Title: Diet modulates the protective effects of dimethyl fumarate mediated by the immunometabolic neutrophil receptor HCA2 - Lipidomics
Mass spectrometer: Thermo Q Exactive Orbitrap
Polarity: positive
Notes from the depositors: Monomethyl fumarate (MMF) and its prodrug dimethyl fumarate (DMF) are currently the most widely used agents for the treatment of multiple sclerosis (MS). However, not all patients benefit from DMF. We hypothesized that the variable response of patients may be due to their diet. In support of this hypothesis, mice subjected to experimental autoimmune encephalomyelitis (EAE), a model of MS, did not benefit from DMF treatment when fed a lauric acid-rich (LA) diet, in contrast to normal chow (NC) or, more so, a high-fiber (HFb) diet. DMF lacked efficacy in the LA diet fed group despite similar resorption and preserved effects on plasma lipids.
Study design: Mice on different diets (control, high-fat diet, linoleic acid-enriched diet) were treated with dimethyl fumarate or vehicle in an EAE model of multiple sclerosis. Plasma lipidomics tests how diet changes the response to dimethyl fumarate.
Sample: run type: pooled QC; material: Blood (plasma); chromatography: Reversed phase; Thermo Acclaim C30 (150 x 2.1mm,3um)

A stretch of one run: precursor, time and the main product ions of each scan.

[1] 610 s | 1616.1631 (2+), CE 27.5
410.0560 12
611.5018 15
623.5029 100
624.5051 13
649.5175 77
731.5046 10
747.4993 35
757.5158 15
773.5150 40
774.5066 16
806.5659 78
832.5831 62
1281.9158 11
2166.8850 14

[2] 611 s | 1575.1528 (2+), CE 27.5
607.5073 26
608.5151 23
623.5039 93
624.5087 38
731.5011 100
732.5093 66
747.4979 44
748.5031 31
790.5765 43
791.5764 38
806.5698 45
807.5719 43
1296.2229 16
1342.4144 16

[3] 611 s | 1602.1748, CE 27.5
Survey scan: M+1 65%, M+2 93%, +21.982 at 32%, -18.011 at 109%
146.9820 65
184.0738 100
198.0904 19
623.5031 60
624.5118 41
629.0530 15
634.5347 19
649.5208 15
690.0037 15
732.5024 27
747.5021 18
748.5031 23
757.5169 18
758.5172 34

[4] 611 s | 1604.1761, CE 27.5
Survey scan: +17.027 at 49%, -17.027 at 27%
146.9824 19
184.0739 100
198.0891 4
611.5055 12
623.5037 17
624.5086 4
649.5167 15
731.5081 4
735.4954 5
747.4999 6
773.5063 5
794.5811 5
806.5703 5
832.5872 7

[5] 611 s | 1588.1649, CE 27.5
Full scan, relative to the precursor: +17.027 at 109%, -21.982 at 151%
125.0004 4
146.9823 26
184.0738 100
198.0897 6
607.5120 5
611.5064 9
623.5053 13
624.5124 11
633.5300 9
637.5189 5
731.5022 10
757.5179 19
794.5833 9
1467.6801 6

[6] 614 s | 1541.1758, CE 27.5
132.6206 3
146.9822 5
155.3429 3
168.4803 3
184.0739 100
185.0774 7
211.8708 3
219.7401 3
241.8331 3
366.1166 3
494.2611 4
623.5035 5
758.5229 4
1282.4807 4

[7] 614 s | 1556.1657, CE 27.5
125.0000 2
146.9818 1
184.0739 100
185.0769 1
198.0898 2
623.5078 3
649.5205 1
772.5861 2
784.5934 2
1057.0837 1

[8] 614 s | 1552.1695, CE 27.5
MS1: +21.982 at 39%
124.9998 2
146.9821 2
184.0739 100
198.0892 2
421.5302 1
507.7000 1
623.5054 4
747.5020 3
768.5994 3
784.5969 2

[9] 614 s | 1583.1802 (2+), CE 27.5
607.5074 23
623.5034 100
624.5093 39
731.5065 42
747.4971 56
748.5045 23
757.5115 25
772.5916 19
790.5762 35
806.5663 75
807.5781 37
810.6102 27
811.6153 26
3022.1497 19

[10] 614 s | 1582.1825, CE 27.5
124.9998 3
146.9820 4
184.0739 100
184.0984 2
185.0771 2
623.5029 7
624.5104 2
649.5176 2
665.9615 2
731.5035 3
747.4986 3
806.5707 3
884.6497 2
1197.3542 2

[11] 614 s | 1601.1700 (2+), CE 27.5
623.5033 100
624.5082 25
633.5194 20
649.5237 35
731.5032 35
732.5058 25
747.4971 40
748.5076 37
757.5148 89
758.5234 51
806.5743 51
807.5718 45
816.5936 34
817.5939 32

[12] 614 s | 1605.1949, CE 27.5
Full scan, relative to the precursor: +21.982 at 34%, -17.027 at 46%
146.9824 16
184.0740 100
185.0767 6
198.0898 5
611.5076 4
623.5012 20
624.5089 9
649.5193 10
650.5234 5
747.4936 6
748.5062 4
794.5877 4
806.5651 5
807.5751 4

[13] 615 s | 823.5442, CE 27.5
86.0967 11
91.9479 2
91.9544 4
125.0004 2
162.9564 9
184.0740 100
185.0777 13

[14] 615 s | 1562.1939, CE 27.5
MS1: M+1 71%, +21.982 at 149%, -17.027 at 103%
125.0002 5
146.9817 11
165.7819 3
184.0738 100
185.2976 3
186.0781 3
322.1230 5
366.6265 5
407.1484 4
409.9504 4
461.5789 5
623.5022 9
707.4897 6
731.5054 12

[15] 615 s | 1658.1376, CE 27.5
146.9816 57
184.0736 30
342.0287 15
601.5195 20
623.5052 100
624.5026 42
673.5164 26
698.2944 20
747.4984 44
748.5057 29
806.5710 64
807.5635 23
1152.2488 21
1475.4402 22

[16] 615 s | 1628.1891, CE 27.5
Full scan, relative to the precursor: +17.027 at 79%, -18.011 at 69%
146.9823 20
184.0740 100
361.3232 5
435.8006 5
517.4655 5
600.2864 6
611.5062 12
623.5085 15
624.5114 11
649.5226 6
673.5211 24
747.5002 7
768.8603 6
794.5926 10

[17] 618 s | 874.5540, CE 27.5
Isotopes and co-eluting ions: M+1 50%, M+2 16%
81.0699 2
84.0989 3
86.0967 33
91.9527 7
146.9822 51
155.8714 2
162.9568 3
313.2744 7
460.4846 2
491.2592 2
601.5213 12
623.5031 100
747.4942 30
806.5733 16

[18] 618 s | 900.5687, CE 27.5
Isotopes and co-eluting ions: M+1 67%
86.0970 22
91.9540 15
123.9152 5
144.8651 5
146.9821 50
250.7931 6
257.1034 7
291.0243 5
627.5368 9
649.5192 100
773.5124 33
832.5808 20

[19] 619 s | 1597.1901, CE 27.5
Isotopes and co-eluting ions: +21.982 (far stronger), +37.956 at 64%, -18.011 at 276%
146.9821 6
147.0446 3
184.0740 100
185.0765 14
187.9709 3
195.0897 3
202.5146 3
237.6146 3
259.9816 3
367.3620 4
439.2334 4
623.5028 5
693.8576 5
1281.9984 5

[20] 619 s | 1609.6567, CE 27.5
114.0946 3
125.8557 3
128.9983 3
146.9817 14
184.0739 100
185.0767 13
269.9944 4
540.6687 5
611.5043 8
623.5042 16
673.5216 16
782.1627 5
847.3143 5
884.3257 6

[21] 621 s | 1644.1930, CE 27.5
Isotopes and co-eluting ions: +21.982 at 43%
125.0001 3
146.9818 2
184.0740 100
198.0896 2
673.5243 2
674.5350 2
810.6057 1
834.5974 2

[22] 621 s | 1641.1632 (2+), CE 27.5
623.5027 61
624.5063 32
651.5360 7
652.5433 5
673.5192 100
674.5225 65
747.4962 37
748.5020 22
797.5121 58
798.5132 34
806.5715 37
807.5753 29
856.5867 50
857.5901 44

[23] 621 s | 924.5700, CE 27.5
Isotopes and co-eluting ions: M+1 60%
71.0733 2
81.0703 2
86.0967 29
91.9529 5
95.0855 2
146.9823 40
513.2396 3
651.5367 11
673.4010 2
673.5192 100
673.6387 3
797.3719 2
797.5109 30
856.5884 15

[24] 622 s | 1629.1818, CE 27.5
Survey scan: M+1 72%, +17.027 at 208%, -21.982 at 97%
146.9822 15
184.0740 100
185.0767 4
198.0894 5
417.8042 3
611.5064 3
623.5013 6
634.5474 3
649.5166 4
673.5182 24
674.5164 11
797.5135 9
798.5137 5
856.5897 7

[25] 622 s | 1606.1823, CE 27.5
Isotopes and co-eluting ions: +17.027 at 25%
124.9997 3
146.9816 3
182.3881 2
184.0739 100
185.0770 3
198.0883 3
264.6325 2
343.4844 2
344.9686 2
507.5865 3
673.5204 6
674.5245 3
791.9868 2
1122.5269 3

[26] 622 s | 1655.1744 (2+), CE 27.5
623.5081 28
624.5087 20
649.5225 26
673.5172 100
674.5244 58
747.5004 17
797.5106 54
798.5226 33
806.5679 24
807.5857 15
856.5892 67
857.5888 39
858.6038 16
2853.9944 18

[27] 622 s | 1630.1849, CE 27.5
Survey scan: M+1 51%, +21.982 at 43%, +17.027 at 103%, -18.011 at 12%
146.9824 12
184.0739 100
185.0771 8
198.0894 6
260.7560 3
461.5967 3
618.2316 3
623.5019 4
649.5203 5
673.5185 18
674.5233 17
675.5306 3
797.5184 4
856.5685 5

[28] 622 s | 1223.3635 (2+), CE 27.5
551.5068 11
573.4905 17
623.5034 20
624.5064 4
673.5190 100
674.5237 29
697.4715 14
747.4944 11
756.5540 21
797.5119 49
798.5118 15
806.5735 7
856.5871 38
857.5928 12

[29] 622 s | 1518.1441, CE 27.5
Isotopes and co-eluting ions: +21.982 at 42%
125.0005 3
146.9824 2
157.4445 1
184.0739 100
198.0898 2
258.2514 2
308.4295 1
406.7279 2
407.5528 2
734.5663 2
784.5772 2
1215.7997 2

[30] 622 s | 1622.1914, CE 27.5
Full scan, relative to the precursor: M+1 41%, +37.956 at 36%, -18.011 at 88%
124.9997 4
146.9814 7
184.0740 100
185.0767 15
186.0774 5
380.6324 4
623.5073 5
673.5209 11
674.5204 7
769.9892 4
794.6652 5
797.5175 4
811.6201 5
856.5819 4

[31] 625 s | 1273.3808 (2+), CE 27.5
651.5363 8
652.5380 3
673.5189 100
674.5245 23
797.5119 50
798.5176 12
856.5871 39
857.5895 11
1092.9260 3
1240.0989 4
1318.7080 5
1360.1283 4
1805.5972 3
2179.5005 4

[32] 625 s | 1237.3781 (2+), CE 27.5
577.5249 9
599.5021 28
600.5100 11
651.5333 11
673.5181 100
674.5237 70
723.4940 26
724.4999 14
782.5710 21
783.5793 14
797.5104 50
798.5179 30
856.5870 39
857.5922 29

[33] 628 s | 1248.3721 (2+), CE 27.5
183.1320 25
214.0173 29
309.2803 38
311.0687 30
330.5235 35
623.5102 49
673.5225 100
1113.6602 46
1181.0210 39
1423.3257 48
1983.3734 43

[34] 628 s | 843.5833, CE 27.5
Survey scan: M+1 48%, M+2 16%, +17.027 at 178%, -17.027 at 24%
68.9549 26
86.0967 34
91.9493 100
101.8778 31
109.1085 30
146.9823 52
286.0970 31
343.7816 33
543.9470 43
724.4951 33

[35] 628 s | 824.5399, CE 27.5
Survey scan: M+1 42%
86.0968 19
91.9503 25
146.9824 49
153.1274 3
184.0739 100
185.0774 11
308.1945 3
377.0950 4
397.1772 3
427.9889 3
551.5082 15
573.4877 23
697.4850 18
756.5467 11

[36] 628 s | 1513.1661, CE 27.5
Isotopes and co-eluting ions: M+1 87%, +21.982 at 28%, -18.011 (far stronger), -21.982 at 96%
146.9828 28
184.0736 100
280.2846 16
299.7079 19
397.7483 14
446.1535 16
517.7939 17
570.5245 68
599.5026 47
694.5172 82
723.5020 17
753.5884 22
782.5609 18
1330.2130 17

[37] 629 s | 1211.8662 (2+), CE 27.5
326.1596 27
350.2831 23
364.3946 23
396.6831 27
411.0958 22
599.4971 41
623.5032 51
673.5165 100
747.5034 34
782.5714 52
797.5071 42
990.6114 32
1056.6976 28
1664.8904 30

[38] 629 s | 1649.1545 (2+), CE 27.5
264.5040 38
274.1593 37
578.2195 49
599.5012 100
673.5200 85
675.8336 57
760.5935 65
782.5679 96

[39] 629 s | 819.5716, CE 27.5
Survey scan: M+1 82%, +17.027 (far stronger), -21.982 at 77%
91.9489 35
91.9551 15
139.9980 6
181.9930 5
184.0739 100
185.0771 11
194.9732 5
214.1637 6
450.8983 6
704.1962 7

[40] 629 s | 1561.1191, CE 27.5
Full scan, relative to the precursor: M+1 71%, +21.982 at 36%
146.9819 17
184.0739 100
185.0775 6
198.0877 4
279.1809 4
323.9010 5
349.0785 4
427.0437 5
508.9841 5
599.5017 10
600.5104 7
723.4964 8
996.2014 6
1210.1116 6

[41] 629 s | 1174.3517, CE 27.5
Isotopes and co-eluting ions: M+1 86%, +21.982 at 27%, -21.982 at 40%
86.0967 27
91.9523 100
146.9819 91
262.8664 12
564.6591 11
573.4852 18
577.5208 20
599.5004 17
610.6980 11
747.4860 11
754.6910 13
756.1116 12
1016.1935 12
1110.8417 16

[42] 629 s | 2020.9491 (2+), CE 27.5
313.1184 22
373.0814 24
377.2079 24
599.5088 81
673.5229 45
674.5244 37
723.5002 48
724.5101 29
756.5604 30
782.5738 100
797.5153 29
856.5913 54
857.5839 29
3748.1125 31

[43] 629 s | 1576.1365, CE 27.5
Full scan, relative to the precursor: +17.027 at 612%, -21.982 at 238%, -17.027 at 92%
146.9822 100
184.0735 70
185.0768 17
343.0344 19
364.7434 17
577.1833 18
577.5219 27
599.5052 95
600.4995 23
613.9028 20
723.4950 47
782.5706 72
1101.2150 23
1189.1074 22

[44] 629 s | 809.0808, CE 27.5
86.0966 9
91.9529 2
104.1073 1
125.0002 2
146.9823 11
184.0739 100
185.0773 2
603.5341 2
625.5207 4

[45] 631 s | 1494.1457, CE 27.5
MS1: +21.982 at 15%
125.0002 2
184.0740 100
198.0896 2
734.5726 2
760.5869 2

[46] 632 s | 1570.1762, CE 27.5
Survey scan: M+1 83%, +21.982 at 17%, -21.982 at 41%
125.0002 3
146.9825 3
184.0740 100
185.0773 2
198.0899 3
577.5206 2
599.5079 1
600.5115 1
723.5065 1
760.5883 3
783.5756 1
810.5989 3

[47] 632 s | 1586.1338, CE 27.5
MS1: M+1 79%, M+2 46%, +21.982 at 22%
124.9999 3
146.9819 3
184.0740 100
184.0983 2
198.0882 1
256.1359 1
307.1761 1
440.0752 1
504.3477 3
523.4670 1
577.5247 2
599.5053 3
649.1515 1
760.5916 3

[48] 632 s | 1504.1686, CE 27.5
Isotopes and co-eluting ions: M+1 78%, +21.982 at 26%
104.1078 2
125.0008 1
128.0004 1
129.2426 1
184.0739 100
198.0903 3
308.6090 2
678.2269 1
744.5884 3
760.5879 2
1483.8165 2

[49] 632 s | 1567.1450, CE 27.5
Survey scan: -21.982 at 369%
146.9821 51
184.0744 100
198.0894 11
350.2146 11
599.5057 62
600.5045 12
601.5342 14
623.5031 18
624.5140 17
647.7928 13
723.5024 31
782.5729 38
1298.9849 14
1534.2461 15

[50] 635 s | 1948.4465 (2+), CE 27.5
577.5215 11
599.5016 59
600.5076 15
649.5269 11
673.5181 7
723.4961 57
724.5057 15
749.5124 8
760.5911 9
782.5686 100
783.5760 37
808.5898 11
832.5900 10
3785.5347 7

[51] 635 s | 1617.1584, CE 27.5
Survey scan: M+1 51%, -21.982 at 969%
126.0782 19
130.2459 20
133.7670 21
146.9818 100
184.0735 32
238.4187 22
276.4587 26
599.5044 55
600.5090 41
673.5233 99
723.4922 44
798.5192 59
856.5915 51
1057.1763 40

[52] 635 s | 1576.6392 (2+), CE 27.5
508.0013 10
577.5214 20
599.4995 50
600.5035 15
723.5002 58
764.5088 7
782.5671 100
783.5775 23
1772.1984 9
1942.3540 10

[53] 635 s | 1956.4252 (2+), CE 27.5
577.5190 17
599.5042 47
600.5081 10
723.4947 50
724.5012 9
782.5709 100
783.5724 27
844.5304 4
1049.2391 4
1542.1437 11
1626.0171 5
1806.9753 5
2452.2839 5
3766.6926 5

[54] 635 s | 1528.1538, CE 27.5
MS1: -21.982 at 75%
146.9828 4
181.0507 3
184.0739 100
185.8886 3
213.2207 3
217.3305 3
237.9513 3
365.2530 3
443.3953 3
477.5068 3
599.5018 4
754.7585 3
937.9017 3
1015.3165 3

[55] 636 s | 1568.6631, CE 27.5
146.9822 67
184.0739 100
198.0900 9
577.5219 20
599.5018 54
600.5076 13
603.5366 12
625.5172 44
626.5262 6
673.5145 7
723.4977 34
749.5090 20
782.5673 27
808.5891 14

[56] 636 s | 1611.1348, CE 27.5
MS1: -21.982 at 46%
146.9819 86
184.0738 67
243.5905 26
251.1463 24
277.3328 27
501.1931 31
577.5308 39
580.9410 32
599.5049 100
600.5060 60
659.0251 27
723.5020 90
782.5760 75
783.5757 62

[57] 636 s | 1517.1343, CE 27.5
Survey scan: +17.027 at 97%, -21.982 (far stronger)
135.0421 11
146.9821 68
184.0740 100
201.7163 9
367.3551 9
573.4865 22
599.4989 30
600.5012 25
697.4894 15
756.5444 17
757.5522 16
1202.5955 11
1369.3010 11
1485.7977 12

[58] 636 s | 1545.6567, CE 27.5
146.9823 12
184.0740 100
185.0773 3
198.0901 3
578.5220 3
599.5028 5
600.5063 8
601.5092 4
723.4932 2
724.4989 5
725.5040 3
782.5726 3
783.5715 5
784.5767 3

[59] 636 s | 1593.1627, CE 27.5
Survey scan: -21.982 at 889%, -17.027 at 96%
146.9816 33
165.4255 10
184.0737 100
216.5818 12
291.6989 11
298.3595 12
489.8027 14
572.5566 14
577.5253 24
599.5067 34
600.5048 15
649.5204 16
650.5234 19
723.5001 18

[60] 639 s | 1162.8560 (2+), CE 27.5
198.0897 5
441.2395 1
467.2527 4
507.8286 2
507.8986 2
577.5205 35
578.5246 9
599.5027 97
600.5063 26
723.4958 86
724.4984 23
774.6033 2
782.5693 100
783.5727 32
